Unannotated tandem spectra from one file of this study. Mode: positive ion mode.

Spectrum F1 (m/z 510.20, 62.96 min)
510.2000 (100)
